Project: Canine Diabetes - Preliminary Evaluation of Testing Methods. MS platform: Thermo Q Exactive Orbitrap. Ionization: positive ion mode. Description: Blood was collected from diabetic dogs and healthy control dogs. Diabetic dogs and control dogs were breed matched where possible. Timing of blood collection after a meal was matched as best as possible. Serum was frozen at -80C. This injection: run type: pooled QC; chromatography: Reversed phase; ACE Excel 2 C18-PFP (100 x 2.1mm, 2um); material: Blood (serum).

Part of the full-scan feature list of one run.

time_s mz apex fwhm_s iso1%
138 133.033 2.5e6 3 2
138 122.036 3.3e6 4 -
144 153.040 5.6e6 4 5
146 203.138 2.5e6 2 10
146 79.018 2.8e6 42 -
147 142.164 2.4e7 2 6
147 141.158 2.7e6 2 -
148 132.102 8.0e8 5 7
148 86.096 4.8e7 5 6
148 138.122 2.5e7 5 -
148 154.083 1.1e7 4 7
148 133.099 2.7e6 5 -
149 134.105 2.7e6 6 7
152 141.958 4.8e6 144 -
165 113.034 5.1e6 4 4
165 245.076 2.3e6 4 10
171 143.997 2.4e6 141 -
172 162.058 1.9e7 4 6
172 160.133 1.7e7 5 8
188 181.035 2.7e6 4 6
195 159.969 3.1e6 107 -
195 88.023 2.3e6 62 -
199 204.062 1.1e7 4 10
199 188.101 9.1e6 4 3
200 182.081 2.0e8 4 10
200 165.054 1.7e7 4 10
200 136.075 1.0e7 5 8
200 123.044 2.3e6 5 7
201 79.018 3.0e6 65 -
214 110.546 4.4e6 8 -
214 122.054 3.5e6 8 -
215 133.070 6.8e6 5 2
216 293.126 6.9e6 5 13
216 207.053 2.4e6 6 8
216 105.091 5.1e7 5 6
216 87.080 3.2e7 5 6
216 189.043 7.3e6 6 7
216 205.015 4.2e6 7 8
216 176.106 4.2e6 4 17
216 209.174 3.1e6 4 11
216 144.577 2.4e6 5 1
216 127.073 3.5e6 6 -
216 124.064 2.8e6 6 2
216 101.541 2.7e6 8 -
218 113.049 2.5e6 9 -
222 214.107 3.3e6 5 11
242 101.060 2.3e6 6 6
251 159.969 3.1e6 136 -
280 204.123 4.6e7 9 10
280 79.018 3.3e6 141 -
280 88.023 2.8e6 131 -
291 153.066 6.0e6 7 7
298 100.076 2.3e6 15 -
304 102.970 2.5e6 120 -
349 182.985 3.0e6 68 -
353 198.209 3.6e7 5 28
353 132.475 1.8e7 4 28
353 395.410 2.7e6 5 28
356 229.154 6.7e6 3 12
358 174.123 2.6e6 4 -
365 157.083 3.0e6 3 6
370 167.056 2.5e6 2 5
371 99.531 6.5e6 150 0
373 172.106 3.6e7 3 3
373 166.086 6.2e8 3 10
373 120.081 8.4e7 3 8
373 188.068 5.0e6 3 10
373 126.101 3.7e6 3 -
374 149.059 3.9e6 3 8
374 131.049 2.6e6 3 9
374 83.060 7.3e6 6 -
375 125.986 4.2e6 258 -
379 176.074 3.6e6 3 7
379 152.070 2.3e6 2 9
386 157.083 5.0e6 5 6
388 209.092 1.2e7 2 11
389 176.074 3.3e6 2 7
397 220.117 2.4e6 2 10
397 171.112 2.3e6 3 9
399 217.104 6.0e6 2 9
399 195.122 4.9e6 2 9
401 218.138 1.7e7 2 11
404 81.520 3.7e6 34 -
408 115.075 2.3e6 2 7
409 81.520 3.9e6 5 -
410 159.065 6.9e6 2 7
410 140.036 4.6e6 2 2
410 141.054 4.1e6 2 8
410 176.091 3.8e6 2 7
410 181.047 2.8e6 2 8
410 177.102 3.4e6 2 10
410 160.075 3.1e6 2 10
415 185.080 2.6e6 2 10
416 81.520 4.4e6 8 -
417 185.128 7.9e6 2 10
417 207.110 3.6e6 2 10
419 140.068 2.6e6 3 5
419 181.072 3.9e7 2 7
419 171.553 6.1e6 2 13
421 81.520 4.6e6 3 -
